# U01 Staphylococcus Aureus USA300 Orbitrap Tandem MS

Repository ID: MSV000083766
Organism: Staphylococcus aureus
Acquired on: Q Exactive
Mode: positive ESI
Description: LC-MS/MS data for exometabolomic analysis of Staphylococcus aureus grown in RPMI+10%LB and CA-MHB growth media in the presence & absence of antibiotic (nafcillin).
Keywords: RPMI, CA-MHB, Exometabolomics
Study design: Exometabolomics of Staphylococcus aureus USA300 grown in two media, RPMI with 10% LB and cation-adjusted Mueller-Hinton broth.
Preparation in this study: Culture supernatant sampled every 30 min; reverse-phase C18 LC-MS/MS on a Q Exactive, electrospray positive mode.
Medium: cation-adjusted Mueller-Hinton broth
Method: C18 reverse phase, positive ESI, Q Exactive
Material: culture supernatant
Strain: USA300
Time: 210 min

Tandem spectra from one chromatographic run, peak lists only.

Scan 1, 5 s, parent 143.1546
mz,intensity
56.9652,8
61.0076,1
70.0129,18
79.0180,100
88.0232,53
91.0275,2
97.0285,2
100.1121,2
102.0340,2

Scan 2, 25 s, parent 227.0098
mz,intensity
75.9356,18
90.9767,93
115.9544,35
133.9651,37
144.9572,45
162.9675,100
163.9403,35
163.9650,23
181.9512,22
185.9840,16

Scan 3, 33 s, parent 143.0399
mz,intensity
56.9652,9
61.0077,1
70.0129,19
79.0180,100
88.0232,48
91.0275,2
97.0285,1
102.0339,4
111.0393,2

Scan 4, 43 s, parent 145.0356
mz,intensity
60.9581,11
64.0162,27
72.0092,21
80.0160,6
81.0145,100
82.0051,5
89.0213,7
90.0197,92
91.0102,12
122.0195,39

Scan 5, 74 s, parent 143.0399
mz,intensity
56.9653,9
61.0077,1
70.0129,19
79.0180,100
88.0232,49
91.0275,2
97.0285,2
102.0339,4
111.0393,2

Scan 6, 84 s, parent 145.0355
mz,intensity
60.9581,10
64.0162,35
72.0093,12
80.0161,7
81.0145,100
82.0050,6
90.0196,84
91.0102,12
121.9664,5
122.0195,37

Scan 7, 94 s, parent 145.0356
mz,intensity
60.9581,13
64.0162,39
72.0094,9
81.0145,100
89.0213,6
90.0197,72
91.0103,7
118.0654,8
121.9664,6
122.0196,39

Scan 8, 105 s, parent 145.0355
mz,intensity
60.9581,9
64.0162,27
72.0091,11
79.0181,6
81.0145,100
89.0213,6
90.0197,70
91.0103,6
118.0653,5
122.0196,34

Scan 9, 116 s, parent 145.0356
mz,intensity
60.9581,11
64.0162,27
72.0092,12
80.0161,9
81.0145,100
90.0196,73
91.0102,9
99.0251,5
100.1122,6
122.0195,34

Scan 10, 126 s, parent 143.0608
mz,intensity
60.9581,11
64.0162,28
72.0093,10
81.0145,100
90.0196,83
91.0103,9
99.0250,5
104.0303,5
118.0654,5
122.0195,38

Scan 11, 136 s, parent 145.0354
mz,intensity
60.9581,7
64.0162,28
72.0093,14
81.0145,100
90.0197,74
91.0104,5
99.0250,6
113.0358,5
118.0655,5
122.0195,30

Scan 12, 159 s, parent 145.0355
mz,intensity
60.9581,14
64.0162,46
72.0093,11
80.0161,6
81.0145,100
90.0196,76
99.0248,7
104.0303,11
122.0195,33
145.0355,6

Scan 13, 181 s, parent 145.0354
mz,intensity
60.9581,14
64.0161,71
72.0092,14
80.0161,8
81.0145,100
90.0196,82
104.0304,14
113.0358,11
121.9665,7
122.0195,42

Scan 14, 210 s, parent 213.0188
mz,intensity
84.9598,100
102.9704,18
125.9866,17
132.0043,17
143.9973,48
149.9406,75
150.0146,90
167.0131,31
172.9568,17
173.0306,16

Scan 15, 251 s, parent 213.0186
mz,intensity
84.9598,74
125.9866,26
131.9306,10
132.0038,13
143.9972,34
149.9407,42
150.0143,100
172.9567,28
172.9778,9
173.0306,30

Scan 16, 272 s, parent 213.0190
mz,intensity
84.9599,58
102.9705,8
125.9867,11
132.0042,33
143.9972,11
149.9407,36
150.0143,100
167.0130,9
172.9568,25
173.0305,31

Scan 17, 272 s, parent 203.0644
mz,intensity
99.9456,4
114.8718,4
117.9626,4
120.9877,4
125.0628,4
126.0557,5
139.9826,69
141.8451,4
182.0726,5
203.0644,100

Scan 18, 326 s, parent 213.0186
mz,intensity
84.9598,49
122.0194,10
131.9299,11
132.0040,23
143.9973,13
149.9406,26
150.0145,100
167.0129,9
172.9568,11
173.0307,58

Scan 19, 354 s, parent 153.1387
mz,intensity
71.0607,7
89.0020,10
91.0235,7
100.0111,7
100.0288,38
109.0342,10
111.0204,6
112.0181,56
113.0169,9
153.1389,100

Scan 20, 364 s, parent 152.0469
mz,intensity
87.0041,6
88.0043,8
97.0096,4
99.0140,10
110.0203,37
111.0204,100
112.0180,42
113.9639,9
115.9643,5
120.0258,4

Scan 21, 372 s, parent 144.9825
mz,intensity
62.9294,15
64.0162,92
72.0810,2
87.0440,1
100.1121,5
103.9557,12
104.0707,2
121.9664,53
123.9647,2
144.9825,100

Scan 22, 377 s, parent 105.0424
mz,intensity
58.0655,2
60.0812,20
64.0162,100
65.0262,2
93.0395,2
97.1070,2

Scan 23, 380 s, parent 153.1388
mz,intensity
89.0020,5
98.0073,2
111.0204,11
112.0181,76
113.0169,11
117.9597,5
121.0236,5
132.0357,3
133.0333,5
153.1388,100

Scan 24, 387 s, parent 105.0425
mz,intensity
58.0655,8
60.0812,100
61.0845,6
64.0161,66

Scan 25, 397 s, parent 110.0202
mz,intensity
61.9539,9
62.8954,8
69.0450,45
70.0654,100

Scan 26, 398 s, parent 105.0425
mz,intensity
58.0655,7
60.0812,100
61.0845,8
64.0161,60

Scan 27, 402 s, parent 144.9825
mz,intensity
60.0812,1
62.9295,10
64.0162,46
87.0441,12
100.1123,2
103.9556,7
105.0424,1
121.9664,26
123.9646,1
144.9825,100

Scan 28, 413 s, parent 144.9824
mz,intensity
59.0608,2
62.9294,7
64.0162,100
65.0195,1
87.0441,2
103.9556,5
105.0425,1
121.9664,19
144.9825,54

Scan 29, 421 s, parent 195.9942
mz,intensity
72.9374,10
113.9640,62
115.9644,5
131.9747,18
139.9884,2
154.9904,100
155.9943,3
156.9906,5
178.9910,2
195.9943,2

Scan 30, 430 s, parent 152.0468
mz,intensity
87.0041,7
88.0043,6
97.0096,3
99.0139,13
110.0202,61
111.0203,100
112.0180,42
113.9638,14
115.9643,5
131.9745,4

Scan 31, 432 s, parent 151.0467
mz,intensity
77.9988,2
87.0041,13
88.0043,1
99.0138,3
110.0202,100
111.0203,17
113.9638,19
131.9746,5

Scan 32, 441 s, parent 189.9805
mz,intensity
116.9664,14
121.9665,64
122.0197,10
139.9826,64
144.9825,95
145.0356,25
150.0143,100
154.9692,28
167.9772,58
173.0305,85

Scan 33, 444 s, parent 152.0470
mz,intensity
87.0041,8
88.0042,11
97.0096,6
99.0140,14
100.0288,9
110.0202,37
111.0203,100
112.0180,45
113.9639,11
115.9643,6

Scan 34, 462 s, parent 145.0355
mz,intensity
60.9581,12
64.0162,100
72.0092,12
81.0145,92
90.0196,75
104.0304,22
113.0358,18
121.9665,13
122.0196,35
145.0356,11

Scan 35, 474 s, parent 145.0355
mz,intensity
60.9581,14
64.0161,56
72.0093,12
81.0145,100
90.0196,69
99.0249,7
104.0304,13
113.0358,7
121.9665,7
122.0195,31

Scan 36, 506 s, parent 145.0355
mz,intensity
60.9581,11
64.0162,36
72.0092,16
80.0161,7
81.0145,100
89.0213,5
90.0197,75
91.0103,6
121.9665,5
122.0196,32

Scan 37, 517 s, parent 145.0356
mz,intensity
60.9581,12
64.0161,33
72.0094,10
80.0160,7
81.0144,100
90.0196,72
91.0101,8
121.9664,5
122.0195,38
145.0357,6

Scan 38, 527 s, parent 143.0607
mz,intensity
60.9581,14
64.0162,45
72.0093,13
79.0181,6
81.0145,100
90.0196,85
91.0103,6
104.0304,8
121.9665,7
122.0196,41

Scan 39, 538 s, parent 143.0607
mz,intensity
56.9652,9
61.0077,1
70.0128,19
79.0180,100
88.0232,47
91.0274,2
97.0285,1
100.0328,1
102.0339,5
111.0393,2
